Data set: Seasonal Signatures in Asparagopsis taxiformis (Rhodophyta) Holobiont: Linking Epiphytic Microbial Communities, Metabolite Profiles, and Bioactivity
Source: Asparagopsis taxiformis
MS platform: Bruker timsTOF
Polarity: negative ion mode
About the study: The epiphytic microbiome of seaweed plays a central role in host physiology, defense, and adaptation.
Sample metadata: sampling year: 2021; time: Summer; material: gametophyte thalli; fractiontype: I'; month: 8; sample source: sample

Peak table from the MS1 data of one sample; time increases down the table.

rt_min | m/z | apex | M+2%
7.47 | 602.3458 | 2.1e3 | -
7.47 | 503.1233 | 1.7e3 | -
7.47 | 423.1825 | 1.7e3 | -
7.47 | 221.0676 | 1.2e3 | -
7.49 | 333.2203 | 1.6e3 | -
7.51 | 172.8429 | 1.2e3 | -
7.53 | 699.3680 | 1.5e3 | -
7.55 | 622.2008 | 2.9e3 | -
7.55 | 340.2859 | 2.0e3 | -
7.57 | 485.3267 | 3.0e3 | -
7.57 | 100.9857 | 2.2e3 | -
7.57 | 451.3407 | 1.4e3 | -
7.57 | 144.9754 | 1.4e3 | -
7.58 | 461.2910 | 2.4e3 | -
7.58 | 144.9648 | 1.4e3 | -
7.60 | 452.2776 | 2.8e3 | -
7.62 | 370.2978 | 2.1e3 | -
7.62 | 433.3321 | 1.9e3 | -
7.62 | 172.9579 | 1.5e3 | -
7.62 | 286.8906 | 1.4e3 | -
7.64 | 532.3039 | 2.9e3 | -
7.64 | 546.3198 | 2.7e3 | -
7.64 | 204.9132 | 2.1e3 | -
7.64 | 352.8624 | 1.9e3 | -
7.64 | 469.2382 | 1.3e3 | -
7.68 | 241.2173 | 1.6e3 | -
7.70 | 353.2156 | 2.5e3 | -
7.70 | 118.9514 | 1.5e3 | -
7.72 | 371.3164 | 3.1e3 | -
7.72 | 243.1966 | 2.6e3 | -
7.74 | 417.2105 | 2.0e3 | -
7.76 | 705.4188 | 2.9e3 | -
7.76 | 590.3106 | 2.8e3 | -
7.76 | 607.3583 | 2.7e3 | -
7.81 | 263.1661 | 2.9e3 | -
7.84 | 580.3622 | 2.0e3 | -
7.86 | 415.3214 | 2.9e3 | -
7.86 | 286.8908 | 1.6e3 | -
7.88 | 246.8982 | 2.3e3 | -
7.88 | 413.2903 | 1.7e3 | -
7.88 | 352.8620 | 1.6e3 | -
7.88 | 144.9647 | 1.4e3 | -
7.90 | 419.2796 | 2.6e3 | -
7.90 | 388.1555 | 2.6e3 | -
7.92 | 400.8680 | 1.5e3 | -
7.97 | 548.3365 | 1.5e3 | -
7.97 | 257.2124 | 1.2e3 | -
8.01 | 535.2116 | 1.3e3 | -
8.03 | 383.1747 | 1.6e3 | -
8.05 | 526.2915 | 2.7e3 | -
8.05 | 420.1524 | 1.2e3 | -
8.08 | 398.3277 | 2.3e3 | -
8.08 | 421.1487 | 2.2e3 | -
8.08 | 341.2515 | 1.3e3 | -
8.10 | 592.3248 | 1.8e3 | -
8.12 | 419.2568 | 2.3e3 | -
8.12 | 513.3046 | 1.7e3 | -
8.13 | 532.3850 | 2.4e3 | -
8.13 | 343.1709 | 2.0e3 | -
8.13 | 180.9261 | 1.7e3 | -
8.15 | 118.9519 | 1.5e3 | -
8.24 | 480.3089 | 2.4e3 | -
8.26 | 487.2029 | 1.6e3 | -
8.33 | 327.2725 | 1.6e3 | -
8.33 | 471.3479 | 1.3e3 | -
8.33 | 357.2464 | 1.1e3 | -
8.36 | 134.9731 | 2.4e3 | -
8.38 | 363.2899 | 2.0e3 | -
8.38 | 369.2807 | 1.4e3 | -
8.40 | 430.2490 | 2.2e3 | -
8.40 | 345.2829 | 2.0e3 | -
8.43 | 456.2297 | 3.2e3 | -
8.43 | 469.2350 | 2.4e3 | -
8.45 | 489.2682 | 2.5e3 | -
8.47 | 511.3298 | 2.1e3 | -
8.52 | 475.3451 | 2.9e3 | -
8.52 | 850.5953 | 1.5e3 | -
8.54 | 449.3627 | 1.6e3 | -
8.59 | 172.9580 | 2.5e3 | -
8.59 | 468.2328 | 1.9e3 | -
8.59 | 489.1909 | 1.4e3 | -
8.61 | 639.3787 | 2.5e3 | -
8.61 | 523.2166 | 2.1e3 | -
8.65 | 521.2192 | 2.8e3 | -
8.65 | 427.3792 | 2.0e3 | -
8.68 | 829.4764 | 1.9e3 | -
8.68 | 327.1793 | 1.7e3 | -
8.68 | 403.2880 | 1.5e3 | -
8.70 | 357.2464 | 1.1e3 | -
8.73 | 144.9648 | 1.5e3 | -
8.73 | 526.2121 | 1.3e3 | -
8.75 | 365.2180 | 2.5e3 | -
8.75 | 404.2925 | 2.2e3 | -
8.75 | 702.3294 | 1.9e3 | -
8.75 | 377.2942 | 1.3e3 | -
8.78 | 116.9724 | 2.4e3 | -
8.78 | 236.1055 | 1.2e3 | -
8.81 | 637.4310 | 2.9e3 | -
8.81 | 481.3320 | 2.8e3 | -
8.81 | 154.9473 | 2.5e3 | -
8.81 | 522.3828 | 2.3e3 | -
8.81 | 517.2904 | 1.9e3 | -
8.81 | 327.2722 | 1.2e3 | -
8.83 | 527.2045 | 1.9e3 | -
8.86 | 305.2486 | 2.4e3 | -
8.86 | 496.2815 | 2.0e3 | -
8.86 | 677.2795 | 2.0e3 | -
8.86 | 623.4146 | 2.0e3 | -
8.88 | 678.2770 | 1.9e3 | -
8.91 | 297.2437 | 2.9e3 | -
8.91 | 476.2754 | 2.6e3 | -
8.91 | 681.3207 | 1.8e3 | -
8.91 | 456.2699 | 1.3e3 | -
8.91 | 332.2930 | 1.2e3 | -
8.93 | 621.4042 | 2.8e3 | -
8.93 | 373.2021 | 2.0e3 | -
8.96 | 896.5415 | 2.8e3 | -
8.96 | 237.9158 | 2.5e3 | -
8.96 | 471.2237 | 1.8e3 | -
8.96 | 178.9451 | 1.7e3 | -
8.99 | 313.2382 | 2.3e3 | -
8.99 | 666.3024 | 1.8e3 | -
8.99 | 549.2017 | 1.4e3 | -
9.02 | 425.1851 | 2.5e3 | -
9.02 | 655.4555 | 1.4e3 | -
9.05 | 443.1414 | 1.3e3 | -
9.08 | 325.2568 | 1.2e3 | -
9.11 | 761.4506 | 2.5e3 | -
9.11 | 331.2648 | 2.5e3 | -
9.11 | 668.3170 | 1.3e3 | -
9.14 | 755.6399 | 3.1e3 | -
9.14 | 587.4515 | 2.6e3 | -
9.14 | 689.5207 | 2.6e3 | -
9.14 | 176.9492 | 2.2e3 | -
9.14 | 339.2359 | 1.9e3 | -
9.18 | 339.2066 | 2.8e3 | -
9.18 | 791.5431 | 2.5e3 | -
9.18 | 843.4926 | 1.7e3 | -
9.21 | 857.5043 | 2.3e3 | -
9.21 | 127.0012 | 1.6e3 | -
9.24 | 783.4787 | 1.4e3 | -
9.24 | 471.2727 | 1.3e3 | -
9.27 | 869.5073 | 2.2e3 | -
9.30 | 221.1545 | 1.7e3 | -
9.30 | 365.2181 | 1.2e3 | -
9.33 | 801.5717 | 1.8e3 | -
9.36 | 439.4152 | 1.7e3 | -
9.40 | 457.2575 | 1.1e3 | -
9.40 | 835.5555 | 1.1e3 | -
9.43 | 614.4463 | 1.9e3 | -
9.43 | 627.4024 | 1.9e3 | -
9.43 | 720.3191 | 1.4e3 | -
9.46 | 997.4185 | 3.0e3 | -
9.46 | 612.2714 | 1.8e3 | -
9.46 | 555.3920 | 1.7e3 | -
9.49 | 652.2862 | 3.0e3 | -
9.49 | 648.2472 | 2.0e3 | -
9.49 | 448.2388 | 2.0e3 | -
9.49 | 706.3894 | 2.0e3 | -
9.55 | 734.3084 | 1.9e3 | -
9.55 | 367.2612 | 1.5e3 | -
9.58 | 682.5497 | 1.2e3 | -
9.65 | 555.2664 | 3.2e3 | -
9.65 | 411.1691 | 2.4e3 | -
9.65 | 653.4283 | 2.2e3 | -
9.65 | 717.4689 | 2.0e3 | -
9.71 | 560.2770 | 1.8e3 | -
9.71 | 625.5588 | 1.6e3 | -
9.74 | 456.2696 | 1.7e3 | -
9.74 | 540.2715 | 1.6e3 | -
9.80 | 734.5895 | 2.8e3 | -
9.80 | 468.2497 | 2.4e3 | -
9.80 | 563.2479 | 2.2e3 | -
9.80 | 435.2962 | 2.0e3 | -
9.80 | 652.2865 | 2.0e3 | -
9.80 | 457.2581 | 1.6e3 | -
9.80 | 685.4875 | 1.5e3 | -
9.80 | 705.4706 | 1.3e3 | -
9.83 | 648.2477 | 2.8e3 | -
9.83 | 448.2419 | 2.6e3 | -
9.83 | 459.3471 | 2.1e3 | -
9.83 | 304.2657 | 1.7e3 | -
9.83 | 694.3896 | 1.2e3 | -
9.83 | 489.3786 | 1.2e3 | -
9.87 | 473.2811 | 2.7e3 | -
9.93 | 471.2733 | 1.6e3 | -
9.93 | 808.2783 | 1.4e3 | -
9.96 | 383.3526 | 2.7e3 | -
9.96 | 420.1526 | 1.5e3 | -
9.99 | 708.4054 | 1.7e3 | -
9.99 | 236.1054 | 1.3e3 | -
10.02 | 421.2807 | 2.0e3 | -
10.05 | 352.2046 | 1.9e3 | -
10.08 | 429.3374 | 2.0e3 | -
10.08 | 466.3090 | 1.7e3 | -
10.12 | 481.3017 | 2.8e3 | -
10.12 | 165.0408 | 2.4e3 | -
10.12 | 626.2698 | 2.3e3 | -
10.12 | 722.4212 | 2.1e3 | -
10.12 | 326.2690 | 1.9e3 | -
